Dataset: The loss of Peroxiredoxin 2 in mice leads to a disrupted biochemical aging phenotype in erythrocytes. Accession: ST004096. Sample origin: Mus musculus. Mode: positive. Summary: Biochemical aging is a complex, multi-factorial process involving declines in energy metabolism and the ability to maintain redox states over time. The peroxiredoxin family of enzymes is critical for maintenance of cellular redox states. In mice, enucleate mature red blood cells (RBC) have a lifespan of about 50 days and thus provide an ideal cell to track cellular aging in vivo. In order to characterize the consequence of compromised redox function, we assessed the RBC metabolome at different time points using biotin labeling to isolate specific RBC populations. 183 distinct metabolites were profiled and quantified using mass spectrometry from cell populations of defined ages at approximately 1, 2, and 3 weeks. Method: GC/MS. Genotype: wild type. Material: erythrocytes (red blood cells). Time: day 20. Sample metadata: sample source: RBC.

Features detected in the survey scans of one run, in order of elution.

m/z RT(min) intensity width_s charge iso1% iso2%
160.1 5.43 6.6e4 2 - - -
145.3 5.43 6.2e4 2 - - -
96.1 5.43 8.0e4 2 - - -
84.1 5.45 1.6e5 2 - - -
112.2 5.45 6.7e4 3 - - -
70.1 5.45 2.3e5 3 - - -
98.2 5.45 8.2e4 2 - - -
99.1 5.46 1.9e5 2 - - -
57.2 5.46 9.1e4 2 - - -
56.1 5.46 2.5e5 3 - - -
57.8 5.46 2.3e5 3 - - -
86.2 5.46 1.6e5 2 - - -
68.1 5.46 6.6e4 6 - - -
58.2 5.47 3.0e5 2 - - -
125.1 5.47 1.0e5 3 - - -
146.0 5.47 9.1e4 2 - - -
127.8 5.47 6.3e4 1 - - -
198.0 5.48 7.9e4 1 1 19 -
211.0 5.48 1.2e5 1 - - -
120.1 5.48 9.4e4 2 - - -
76.7 5.49 1.2e5 2 - - -
145.4 5.49 7.4e4 1 - - -
281.1 5.49 1.3e5 3 1 29 -
130.9 5.49 7.5e4 2 - - -
169.9 5.49 6.4e4 3 - - -
148.7 5.50 7.0e4 2 - - -
119.4 5.52 6.4e4 1 - - -
68.5 5.53 9.5e4 2 - - -
84.1 5.54 1.6e5 1 - - -
114.2 5.54 1.1e5 1 - - -
206.4 5.55 1.1e5 2 - - -
392.1 5.55 1.0e5 2 - - -
66.0 5.55 8.3e4 1 - - -
125.8 5.56 7.3e4 2 - - -
393.1 5.56 6.0e4 1 - - -
206.0 5.56 1.8e5 1 - - -
295.1 5.56 8.7e4 1 - - -
71.5 5.57 2.9e5 1 - - -
191.1 5.57 2.8e5 1 - - -
336.1 5.57 2.6e5 1 1 19 24
